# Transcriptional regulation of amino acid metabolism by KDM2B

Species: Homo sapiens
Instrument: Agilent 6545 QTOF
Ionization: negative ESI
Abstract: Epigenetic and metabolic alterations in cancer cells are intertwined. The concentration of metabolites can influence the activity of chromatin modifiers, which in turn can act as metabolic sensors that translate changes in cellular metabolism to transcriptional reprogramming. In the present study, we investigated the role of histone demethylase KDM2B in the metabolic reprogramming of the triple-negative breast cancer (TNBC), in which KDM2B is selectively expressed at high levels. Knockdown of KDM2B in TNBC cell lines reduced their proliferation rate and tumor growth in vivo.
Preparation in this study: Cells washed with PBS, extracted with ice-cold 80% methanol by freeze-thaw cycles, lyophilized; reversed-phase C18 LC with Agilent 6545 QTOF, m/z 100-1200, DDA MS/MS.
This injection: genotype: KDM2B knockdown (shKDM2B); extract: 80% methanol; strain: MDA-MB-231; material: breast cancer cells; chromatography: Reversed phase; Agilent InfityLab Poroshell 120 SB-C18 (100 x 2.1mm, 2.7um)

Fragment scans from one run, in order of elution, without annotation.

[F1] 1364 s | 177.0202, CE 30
#m/z (Th)	rel. int.
57.9968	23
78.9575	93
92.9939	25
100.0077	128
101.0036	1000
102.0076	19
113.0008	29
131.0152	52
133.0294	152
134.0247	23
141.8669	57
146.0258	328
147.0286	19
158.9248	20
159.8773	21
174.0091	26
175.0041	186
177.0193	85

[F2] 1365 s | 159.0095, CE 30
#m/z (Th)	rel. int.
71.9287	11
97.0282	9
100.0077	55
101.0037	186
102.9869	12
114.9875	17
116.0023	8
130.9828	50
131.9849	8
147.1420	7
159.0103	1000

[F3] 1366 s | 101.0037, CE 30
#m/z (Th)	rel. int.
52.6167	55
56.8401	69
72.0416	63
101.0036	1000

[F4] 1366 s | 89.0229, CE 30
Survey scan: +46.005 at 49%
#m/z (Th)	rel. int.
59.0125	96
60.9916	208
72.9917	111
89.0233	1000

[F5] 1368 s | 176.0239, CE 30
#m/z (Th)	rel. int.
72.9917	74
75.0075	32
78.9575	73
92.9939	31
100.0079	288
101.0036	1000
117.0354	25
118.9648	43
130.0181	34
131.0138	73
132.0338	43
133.0297	137
145.0286	77
146.0260	710
146.9610	372
147.9648	25
158.9248	39
174.0091	53

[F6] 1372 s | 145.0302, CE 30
#m/z (Th)	rel. int.
75.0679	50
87.0244	204
101.0036	267
117.1496	46
145.0301	1000

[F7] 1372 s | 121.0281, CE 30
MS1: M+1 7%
#m/z (Th)	rel. int.
64.4490	28
67.4492	28
71.3930	75
89.6424	39
117.7460	36
121.0282	1000

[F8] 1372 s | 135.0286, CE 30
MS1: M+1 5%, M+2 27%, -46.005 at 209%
#m/z (Th)	rel. int.
52.9192	398
72.9113	444
75.0075	788
105.0006	457
135.0296	1000

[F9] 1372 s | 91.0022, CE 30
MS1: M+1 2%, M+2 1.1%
#m/z (Th)	rel. int.
52.1589	729
60.1249	878
62.8818	728
63.6420	617
71.8344	1000

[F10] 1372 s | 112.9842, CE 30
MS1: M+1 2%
#m/z (Th)	rel. int.
68.9943	1000
69.9977	15
112.9848	58

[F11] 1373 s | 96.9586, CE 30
#m/z (Th)	rel. int.
78.9574	401
79.9557	28
96.9584	1000

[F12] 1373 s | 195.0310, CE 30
#m/z (Th)	rel. int.
54.0149	11
61.0087	37
75.0075	18
89.0032	73
116.9994	28
122.0768	11
124.1236	11
130.9911	54
146.0259	11
158.8450	25
160.8404	1000
169.9703	10
190.9991	13
193.0154	23
195.0302	28

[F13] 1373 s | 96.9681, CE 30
#m/z (Th)	rel. int.
78.9575	1000
79.9558	94

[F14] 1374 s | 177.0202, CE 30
#m/z (Th)	rel. int.
57.9968	14
78.9575	91
92.9939	35
100.0078	120
101.0037	1000
113.0008	24
131.0140	71
132.0338	20
133.0295	152
134.0247	22
141.8673	51
146.0259	339
147.0286	14
158.9248	39
171.0961	13
174.0091	36
175.0039	183
177.0193	98

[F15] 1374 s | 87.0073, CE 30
#m/z (Th)	rel. int.
62.8856	249
72.9012	289
76.9336	268
87.0075	1000

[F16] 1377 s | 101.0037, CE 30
#m/z (Th)	rel. int.
56.9024	68
64.5202	75
70.3652	66
72.0411	75
101.0036	1000

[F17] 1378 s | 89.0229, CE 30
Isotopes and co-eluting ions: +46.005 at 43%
#m/z (Th)	rel. int.
58.4070	59
58.5521	51
60.9916	120
64.3951	58
71.6259	123
84.6967	58
89.0225	1000

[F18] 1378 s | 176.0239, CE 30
#m/z (Th)	rel. int.
72.9917	61
75.0075	49
78.9575	74
92.9947	27
100.0070	303
101.0038	1000
102.9829	17
113.0008	35
117.0354	25
118.9648	50
131.0139	86
132.0338	45
133.0296	133
145.0284	93
146.0260	677
146.9596	417
158.9248	31
174.0091	62

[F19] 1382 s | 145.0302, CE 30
#m/z (Th)	rel. int.
69.9194	47
87.0244	160
101.0036	209
145.0300	1000

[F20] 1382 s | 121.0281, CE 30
#m/z (Th)	rel. int.
63.9009	29
71.9860	29
116.9706	29
121.0281	1000

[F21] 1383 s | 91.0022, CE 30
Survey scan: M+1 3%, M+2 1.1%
#m/z (Th)	rel. int.
70.7310	797
72.9917	1000

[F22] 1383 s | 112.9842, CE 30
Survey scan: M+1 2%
#m/z (Th)	rel. int.
68.9943	1000
112.9837	41

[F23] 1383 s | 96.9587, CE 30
#m/z (Th)	rel. int.
78.9575	442
79.9557	29
96.9584	1000

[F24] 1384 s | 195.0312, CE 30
#m/z (Th)	rel. int.
61.0087	21
75.0075	24
88.0075	12
89.0035	58
116.9982	27
130.9913	68
158.8469	22
160.8404	1000
190.9991	22
193.0154	29
195.0328	16

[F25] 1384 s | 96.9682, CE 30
#m/z (Th)	rel. int.
78.9575	1000
79.9557	65

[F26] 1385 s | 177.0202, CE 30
#m/z (Th)	rel. int.
57.9968	14
72.9917	14
78.9573	88
92.9947	30
100.0077	126
101.0035	1000
113.0008	43
131.0151	63
132.0338	15
133.0294	151
134.0261	26
141.8672	58
146.0257	331
147.0286	29
158.9248	25
174.0091	30
175.0038	221
177.0190	91

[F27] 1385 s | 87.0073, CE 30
#m/z (Th)	rel. int.
52.8131	265
54.4689	248
70.1758	266
72.9142	330
78.4640	272
87.0075	1000

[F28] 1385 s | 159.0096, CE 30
#m/z (Th)	rel. int.
75.0075	10
100.0078	47
101.0037	186
102.9869	14
115.0202	15
130.9827	53
131.9835	8
138.1730	9
159.0103	1000

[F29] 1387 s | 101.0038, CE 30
#m/z (Th)	rel. int.
57.0333	80
66.9269	54
101.0035	1000

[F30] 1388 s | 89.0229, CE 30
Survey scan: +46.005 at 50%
#m/z (Th)	rel. int.
60.9916	161
72.9917	65
77.0335	61
89.0234	1000

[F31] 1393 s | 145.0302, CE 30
#m/z (Th)	rel. int.
54.9517	49
58.9957	53
87.0244	201
101.0036	208
145.0303	1000

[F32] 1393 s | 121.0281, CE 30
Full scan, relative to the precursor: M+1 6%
#m/z (Th)	rel. int.
58.3334	35
62.1044	37
72.9119	59
85.1905	33
121.0280	1000

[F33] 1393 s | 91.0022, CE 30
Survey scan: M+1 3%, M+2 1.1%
#m/z (Th)	rel. int.
50.4706	758
54.5257	863
57.4668	808
65.0007	745
71.5506	865
72.9917	1000

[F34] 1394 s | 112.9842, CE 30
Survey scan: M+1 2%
#m/z (Th)	rel. int.
68.9943	1000
69.9977	12
72.2812	13
112.9849	55

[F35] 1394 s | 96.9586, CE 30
#m/z (Th)	rel. int.
72.9101	8
78.9575	417
79.9557	43
86.9460	6
96.9584	1000

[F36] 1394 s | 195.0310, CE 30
#m/z (Th)	rel. int.
61.0087	37
61.9270	10
72.9107	11
75.0075	21
89.0033	52
96.9675	10
116.9994	32
119.0141	13
130.9913	51
134.0261	11
147.0083	14
158.8450	25
160.8404	1000
190.9991	25
193.0154	27
195.0328	19

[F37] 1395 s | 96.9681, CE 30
#m/z (Th)	rel. int.
61.8905	16
78.9575	1000
79.9557	124

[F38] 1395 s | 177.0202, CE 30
#m/z (Th)	rel. int.
78.9573	77
87.0244	15
92.9947	31
100.0077	105
101.0035	1000
102.0076	14
113.0008	32
131.0149	73
132.0338	26
133.0308	139
134.0261	24
141.8677	60
146.0257	331
147.0303	17
158.9248	35
174.0070	17
175.0036	172
177.0193	84

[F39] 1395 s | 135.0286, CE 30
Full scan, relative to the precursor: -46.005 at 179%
#m/z (Th)	rel. int.
55.6354	380
56.3945	407
58.2069	384
60.8747	374
63.2070	347
63.4168	337
72.9125	390
75.0075	1000
113.4213	393
124.7979	379

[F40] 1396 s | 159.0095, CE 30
#m/z (Th)	rel. int.
54.9989	8
75.0075	9
100.0070	52
101.0036	160
115.0191	12
130.9829	54
159.0103	1000

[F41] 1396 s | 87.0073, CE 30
#m/z (Th)	rel. int.
52.6522	256
54.8075	212
55.7651	205
56.0956	202
64.3265	233
72.9107	277
87.0076	1000

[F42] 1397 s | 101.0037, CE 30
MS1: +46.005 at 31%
#m/z (Th)	rel. int.
57.0333	78
71.6414	137
101.0035	1000

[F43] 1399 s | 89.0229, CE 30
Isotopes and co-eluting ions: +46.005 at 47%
#m/z (Th)	rel. int.
60.9920	133
70.8910	57
72.9917	129
89.0233	1000

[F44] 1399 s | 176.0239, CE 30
#m/z (Th)	rel. int.
72.9917	56
75.0075	42
78.9575	67
87.0237	23
100.0070	314
101.0037	1000
113.0008	25
118.9648	41
130.0181	25
131.0142	75
132.0338	40
133.0296	145
145.0283	102
146.0260	665
146.9595	345
147.9631	21
158.9248	40
174.0070	59

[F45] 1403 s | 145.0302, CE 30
#m/z (Th)	rel. int.
86.0282	42
87.0244	177
97.0663	44
101.0036	222
145.0302	1000

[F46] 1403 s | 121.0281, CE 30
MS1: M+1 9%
#m/z (Th)	rel. int.
50.0680	33
70.0210	31
72.9125	56
121.0280	1000

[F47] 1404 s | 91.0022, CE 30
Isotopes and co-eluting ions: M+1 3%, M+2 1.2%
#m/z (Th)	rel. int.
57.9529	507
64.2889	481
71.8339	1000
72.9917	648

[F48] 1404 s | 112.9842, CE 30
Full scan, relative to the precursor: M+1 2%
#m/z (Th)	rel. int.
68.9943	1000
69.9977	18
112.9845	58

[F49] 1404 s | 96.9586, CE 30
#m/z (Th)	rel. int.
71.6402	11
78.9575	428
79.9557	31
96.9584	1000

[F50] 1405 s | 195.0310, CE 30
#m/z (Th)	rel. int.
61.0087	25
75.0075	22
89.0035	81
116.9994	28
130.9908	56
146.0259	12
158.8450	21
160.8404	1000
162.8381	25
190.9991	23
193.0154	32

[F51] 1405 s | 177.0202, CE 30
#m/z (Th)	rel. int.
57.9968	22
78.9576	64
92.9947	20
100.0078	115
101.0036	1000
112.0060	11
113.0008	24
131.0138	57
132.0338	14
133.0294	145
134.0261	22
141.8673	50
146.0258	344
147.0286	13
158.9248	43
174.0070	21
175.0038	174
177.0189	90

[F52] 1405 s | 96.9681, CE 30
#m/z (Th)	rel. int.
78.9574	1000
79.9557	90

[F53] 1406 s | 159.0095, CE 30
#m/z (Th)	rel. int.
100.0069	49
101.0037	155
114.9875	15
130.9829	52
132.1447	9
159.0103	1000

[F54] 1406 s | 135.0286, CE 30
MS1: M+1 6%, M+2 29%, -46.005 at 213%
#m/z (Th)	rel. int.
75.0075	1000
87.0075	550
89.9968	396

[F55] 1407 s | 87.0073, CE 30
#m/z (Th)	rel. int.
51.9843	261
59.9744	259
72.9130	330
87.0075	1000

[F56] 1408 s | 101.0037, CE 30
#m/z (Th)	rel. int.
54.8341	62
55.3265	61
71.6391	122
101.0036	1000

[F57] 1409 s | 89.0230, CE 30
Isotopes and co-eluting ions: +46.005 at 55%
#m/z (Th)	rel. int.
60.9916	165
67.3149	68
72.9107	114
89.0233	1000

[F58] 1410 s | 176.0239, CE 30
#m/z (Th)	rel. int.
72.9917	76
75.0068	62
78.9576	89
92.9947	20
100.0079	297
101.0037	1000
113.0008	31
117.0354	29
118.9648	59
130.0181	19
131.0151	82
132.0338	39
133.0294	114
145.0284	110
146.0260	723
146.9595	388
158.9248	28
174.0091	54

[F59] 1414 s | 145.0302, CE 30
#m/z (Th)	rel. int.
65.0176	48
87.0243	267
87.8957	47
101.0036	194
145.0300	1000

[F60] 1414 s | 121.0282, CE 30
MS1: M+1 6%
#m/z (Th)	rel. int.
51.2972	30
51.9580	30
58.9927	33
60.5088	30
121.0282	1000

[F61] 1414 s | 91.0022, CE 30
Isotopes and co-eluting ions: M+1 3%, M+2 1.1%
#m/z (Th)	rel. int.
61.2281	957
72.4809	966
86.0820	1000

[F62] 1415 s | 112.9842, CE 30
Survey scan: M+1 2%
#m/z (Th)	rel. int.
68.9943	1000
72.2794	11
112.9846	48

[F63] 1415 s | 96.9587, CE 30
#m/z (Th)	rel. int.
78.9574	407
79.9557	34
86.0767	7
96.9584	1000

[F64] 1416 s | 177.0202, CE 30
#m/z (Th)	rel. int.
57.9968	24
58.9931	18
78.9574	79
92.9939	31
100.0078	115
101.0036	1000
102.0066	16
113.0008	43
131.0154	59
132.0338	17
133.0295	157
134.0261	30
141.8673	52
146.0260	330
158.9248	27
174.0091	19
175.0039	172
177.0196	94

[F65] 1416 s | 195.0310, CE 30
#m/z (Th)	rel. int.
61.0087	19
75.0075	25
89.0035	79
100.8834	10
116.9982	28
130.9913	72
158.8469	15
160.8404	1000
162.8381	16
164.0371	11
190.9991	25
193.0154	25
195.0302	20

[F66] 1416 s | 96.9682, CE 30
#m/z (Th)	rel. int.
50.9936	15
72.9119	25
78.9575	1000
79.9556	101

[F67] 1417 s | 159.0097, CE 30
#m/z (Th)	rel. int.
71.9264	16
97.0282	14
100.0077	53
101.0036	161
102.9869	10
114.8473	7
115.0191	12
130.9825	57
141.8673	10
159.0103	1000

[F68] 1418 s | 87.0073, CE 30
#m/z (Th)	rel. int.
62.8898	276
66.7150	262
67.5676	263
87.0075	1000

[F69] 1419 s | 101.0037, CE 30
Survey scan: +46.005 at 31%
#m/z (Th)	rel. int.
52.5936	68
70.4038	72
71.6402	143
101.0035	1000

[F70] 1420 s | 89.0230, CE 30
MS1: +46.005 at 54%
#m/z (Th)	rel. int.
59.0125	120
60.9916	189
72.9917	158
89.0234	1000

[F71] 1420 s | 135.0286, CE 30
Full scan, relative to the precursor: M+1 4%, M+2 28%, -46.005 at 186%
#m/z (Th)	rel. int.
67.0210	532
75.0075	977
107.0350	581
135.0281	1000

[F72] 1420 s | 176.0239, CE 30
#m/z (Th)	rel. int.
72.9917	51
75.0075	41
78.9574	84
92.9939	26
100.0069	272
101.0037	1000
113.0008	28
117.0354	23
118.9648	25
131.0153	87
132.0338	45
133.0297	116
145.0285	80
146.0260	646
146.9594	366
147.9631	31
158.9248	36
174.0070	51

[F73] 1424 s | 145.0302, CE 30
#m/z (Th)	rel. int.
60.9256	55
62.9537	57
87.0244	187
101.0036	167
145.0302	1000

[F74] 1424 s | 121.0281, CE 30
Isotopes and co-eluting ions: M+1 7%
#m/z (Th)	rel. int.
58.3170	29
69.8374	31
71.5753	27
121.0281	1000
